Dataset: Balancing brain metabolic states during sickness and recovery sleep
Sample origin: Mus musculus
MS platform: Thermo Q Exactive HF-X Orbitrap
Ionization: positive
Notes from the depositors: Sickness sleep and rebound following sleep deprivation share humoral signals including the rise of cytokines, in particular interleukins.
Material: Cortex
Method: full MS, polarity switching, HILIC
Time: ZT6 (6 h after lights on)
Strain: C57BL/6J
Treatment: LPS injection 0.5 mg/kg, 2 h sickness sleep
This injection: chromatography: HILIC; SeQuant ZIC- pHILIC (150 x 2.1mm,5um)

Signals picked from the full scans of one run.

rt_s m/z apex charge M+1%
1135 235.966 1.6e6 - -
1135 394.890 8.5e5 - -
1135 176.967 5.2e5 - -
1135 176.976 5.0e5 - -
1135 411.917 4.3e5 - -
1135 160.133 2.7e5 - -
1136 198.097 3.4e5 - -
1138 393.919 4.4e5 - -
1140 104.070 4.6e6 - -
1140 135.101 2.9e6 - -
1141 134.044 1.6e6 - -
1141 398.874 3.0e5 - -
1142 158.045 1.1e6 1 7
1142 123.055 8.7e5 - -
1142 88.039 4.4e5 - -
1143 86.060 1.6e6 1 5
1143 84.044 9.1e5 - -
1144 118.086 5.5e6 - -
1144 104.070 4.9e6 1 5
1144 126.055 3.3e5 - -
1144 114.055 3.3e5 - -
1145 148.060 8.4e5 - -
1147 122.081 2.5e6 - -
1147 119.039 4.9e5 - -
1148 123.040 5.2e5 - -
1148 271.974 3.1e5 - -
1149 396.898 4.8e5 - -
1151 143.039 4.5e5 - -
1152 194.084 3.9e6 - -
1152 111.117 1.4e6 - -
1152 253.964 3.8e5 - -
1152 416.872 3.5e5 - -
1153 223.063 1.1e6 - -
1155 276.195 5.8e6 1 16
1155 234.185 7.6e5 1 14
1155 254.948 6.7e5 - -
1155 161.096 6.6e5 - -
1155 236.937 4.4e5 - -
1156 488.393 3.8e6 1 27
1156 132.102 3.0e6 - -
1156 228.195 1.1e6 1 14
1156 220.935 7.3e5 - -
1156 276.930 6.6e5 - -
1156 194.117 4.9e5 - -
1156 201.148 3.6e5 - -
1156 220.133 3.5e5 - -
1156 212.090 2.9e5 - -
1157 327.252 4.0e6 1 18
1157 419.314 4.8e5 1 28
1157 275.175 4.2e5 - -
1158 355.283 4.1e6 1 20
1158 136.062 3.5e6 - -
1158 663.452 1.4e6 1 47
1158 224.200 7.1e5 1 16
1158 680.478 3.8e5 1 50
1158 447.346 3.1e5 - -
1159 544.456 4.2e6 1 34
1159 383.314 1.0e6 1 25
1159 191.085 5.7e5 - -
1159 228.232 5.1e5 - -
1159 284.294 3.7e5 - -
1159 282.278 3.7e5 - -
1159 310.309 3.5e5 - -
1159 172.169 3.3e5 - -
1159 205.158 2.9e5 - -
1160 247.180 1.5e6 1 14
1160 233.189 1.5e6 1 15
1160 572.487 9.1e5 1 32
1160 249.195 4.4e5 - -
1160 200.200 3.3e5 - -
1160 256.263 2.8e5 - -
1161 647.457 1.3e6 1 43
1161 250.180 5.7e5 - -
1161 122.096 5.4e5 - -
1161 219.047 2.9e5 - -
1161 236.073 2.8e5 - -
1163 144.982 2.2e6 1 5
1163 268.014 2.9e5 - -
1163 311.163 2.8e5 - -
1165 250.987 9.1e5 - -
1171 195.112 4.3e5 - -
1174 128.107 5.4e6 - -
1175 239.138 2.9e6 - -
1177 124.087 2.5e6 - -
1179 176.971 2.4e6 - -
1180 194.084 2.1e6 - -
1188 202.180 5.1e5 1 12
1192 124.087 3.3e6 - -
1192 876.799 3.9e5 - -
1192 904.823 2.9e5 1 41
1195 194.084 1.8e6 - -
1197 124.087 3.7e6 - -
1198 239.138 2.9e6 - -
1199 902.815 1.3e6 1 58
1200 114.066 5.7e6 - -
1204 104.070 2.4e6 - -
1205 136.062 2.6e6 - -
1205 125.071 1.3e6 - -
1208 124.087 4.3e6 - -
1208 130.050 3.5e6 - -
1209 114.066 5.8e6 - -
1212 128.107 5.6e6 - -
1213 85.076 4.2e5 - -
1213 110.071 2.7e5 - -
1216 124.087 4.8e6 - -
1222 98.071 1.2e6 - -
1222 112.087 9.2e5 - -
1222 110.071 6.7e5 - -
1222 85.076 6.3e5 - -
1222 122.071 5.2e5 - -
1222 99.055 4.4e5 - -
1222 97.076 4.2e5 - -
1222 140.082 3.9e5 - -
1227 239.138 3.3e6 - -
1229 85.076 8.5e5 - -
1238 85.076 6.5e5 - -
1242 125.071 2.9e6 - -
1242 104.070 2.2e6 - -
1245 135.101 3.1e6 - -
1245 130.050 2.4e6 - -
1251 130.050 2.8e6 - -
1255 239.138 4.3e6 - -
1264 98.071 1.3e6 - -
1264 112.087 1.3e6 - -
1264 85.076 1.0e6 - -
1264 110.071 7.2e5 - -
1264 97.076 6.1e5 - -
1264 122.071 5.4e5 - -
1264 109.076 3.4e5 - -
1264 136.087 3.3e5 - -
1264 128.118 2.8e5 - -
1267 135.101 3.2e6 - -
1267 132.102 1.6e6 - -
1275 85.076 9.5e5 - -
1276 239.138 4.8e6 - -
1276 104.107 7.1e5 - -
1277 194.084 1.5e6 - -
1280 112.087 8.9e5 - -
1280 110.071 7.3e5 - -
1280 85.076 6.0e5 - -
1280 122.071 5.2e5 - -
1280 97.076 5.1e5 - -
1280 163.097 2.8e5 - -
1291 194.084 1.7e6 - -
1291 112.087 8.4e5 - -
1291 85.076 7.1e5 - -
1291 110.071 6.3e5 - -
1300 135.101 3.4e6 - -
1301 85.076 4.3e5 - -
1302 239.138 5.0e6 - -
1302 125.071 4.3e6 - -
1302 104.070 2.9e6 - -
1302 132.102 1.7e6 - -
1302 166.097 1.4e6 - -
1310 85.076 1.4e6 - -
1310 98.071 6.8e5 - -
1310 112.087 4.9e5 - -
1311 171.112 3.0e6 - -
1315 194.084 1.6e6 - -
1316 114.066 5.6e6 - -
1318 85.076 2.6e6 - -
1318 83.060 1.9e6 1 4
1318 103.086 7.2e5 - -
1318 110.071 5.1e5 - -
1318 76.039 3.0e5 - -
1320 194.084 1.8e6 - -
1323 112.087 7.6e5 - -
1323 111.091 3.6e5 - -
1324 132.102 1.6e6 - -
1325 239.138 5.2e6 - -
1325 125.071 4.3e6 - -
1330 110.071 5.0e5 - -
1330 85.076 4.8e5 - -
1330 122.071 3.7e5 - -
1332 194.084 1.8e6 - -
1332 124.097 1.3e6 1 6
1340 194.084 2.0e6 - -
1341 85.076 7.1e5 - -
1354 239.139 4.7e6 - -
1355 194.084 2.2e6 - -
1355 110.071 5.5e5 - -
1358 85.076 1.6e6 - -
1359 114.066 5.3e6 - -
1359 239.138 5.1e6 - -
1359 104.070 3.4e6 - -
1364 104.070 3.2e6 - -
1367 137.082 4.5e5 - -
1367 123.066 3.0e5 - -
1372 194.084 2.4e6 - -
1374 104.070 3.5e6 - -
1375 73.076 4.2e5 - -
1378 85.076 1.9e6 - -
1378 103.086 5.6e5 - -
1383 98.071 3.2e6 - -
1383 112.087 2.1e6 - -
1383 140.082 1.5e6 - -
1383 137.082 1.4e6 - -
1383 123.066 1.2e6 - -
1383 179.092 9.8e5 - -
1383 110.071 9.3e5 - -
